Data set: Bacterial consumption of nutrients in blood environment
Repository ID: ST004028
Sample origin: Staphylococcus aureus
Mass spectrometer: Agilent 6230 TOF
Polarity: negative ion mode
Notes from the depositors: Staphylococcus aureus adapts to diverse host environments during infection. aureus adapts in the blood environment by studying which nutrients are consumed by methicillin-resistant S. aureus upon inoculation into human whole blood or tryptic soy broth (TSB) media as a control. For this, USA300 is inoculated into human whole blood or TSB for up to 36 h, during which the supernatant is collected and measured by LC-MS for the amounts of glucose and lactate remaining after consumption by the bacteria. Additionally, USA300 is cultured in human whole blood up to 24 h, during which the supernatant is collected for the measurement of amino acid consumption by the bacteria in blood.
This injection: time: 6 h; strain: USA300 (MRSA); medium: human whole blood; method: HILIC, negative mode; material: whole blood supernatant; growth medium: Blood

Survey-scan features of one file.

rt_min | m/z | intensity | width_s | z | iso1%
0.72 | 271.983 | 9.7e4 | 4 | - | -
0.72 | 399.948 | 4.6e4 | 6 | - | -
0.72 | 887.490 | 4.0e4 | 15 | 1 | 60
0.73 | 203.000 | 4.7e5 | 13 | 1 | 10
0.73 | 452.059 | 1.9e5 | 7 | 1 | 29
0.73 | 362.966 | 1.3e5 | 14 | 1 | 19
0.73 | 204.984 | 9.6e4 | 12 | 1 | 8
0.73 | 307.049 | 6.5e4 | 14 | 1 | 19
0.75 | 187.005 | 1.5e7 | 13 | 1 | 10
0.75 | 1108.008 | 4.5e5 | 14 | 1 | 29
0.75 | 397.002 | 2.0e5 | 13 | 1 | 20
0.75 | 245.046 | 1.8e5 | 10 | - | -
0.75 | 506.164 | 1.4e5 | 14 | 1 | 27
0.75 | 199.005 | 1.2e5 | 12 | 1 | 11
0.75 | 244.906 | 1.1e5 | 12 | - | -
0.75 | 246.905 | 1.1e5 | 12 | 1 | 10
0.75 | 220.942 | 7.6e4 | 11 | - | -
0.75 | 213.014 | 5.8e4 | 10 | - | -
0.75 | 222.940 | 4.9e4 | 12 | - | -
0.75 | 412.979 | 4.3e4 | 13 | 1 | 18
0.75 | 1093.992 | 4.2e4 | 14 | 1 | 30
0.77 | 172.990 | 1.3e6 | 11 | 1 | 8
0.77 | 212.000 | 3.6e5 | 7 | - | -
0.77 | 392.046 | 1.3e5 | 11 | 1 | 19
0.77 | 369.171 | 6.9e4 | 12 | 1 | 22
0.77 | 367.157 | 5.6e4 | 12 | 1 | 19
0.77 | 400.011 | 4.9e4 | 5 | 1 | 23
0.77 | 421.998 | 4.6e4 | 12 | 1 | 29
0.77 | 107.049 | 3.9e4 | 13 | - | -
0.77 | 455.245 | 3.6e4 | 11 | - | -
0.78 | 230.012 | 1.2e5 | 8 | - | -
0.78 | 512.267 | 9.4e4 | 13 | 1 | 28
0.78 | 510.252 | 4.0e4 | 13 | 1 | 35
0.78 | 273.006 | 3.8e4 | 14 | - | -
0.81 | 244.958 | 5.1e4 | 12 | - | -
0.83 | 178.841 | 1.7e5 | 9 | 1 | 11
0.83 | 520.166 | 7.2e4 | 13 | - | -
0.83 | 498.006 | 6.4e4 | 9 | - | -
0.83 | 496.008 | 5.3e4 | 10 | 1 | 32
0.85 | 375.020 | 1.5e5 | 11 | 1 | 17
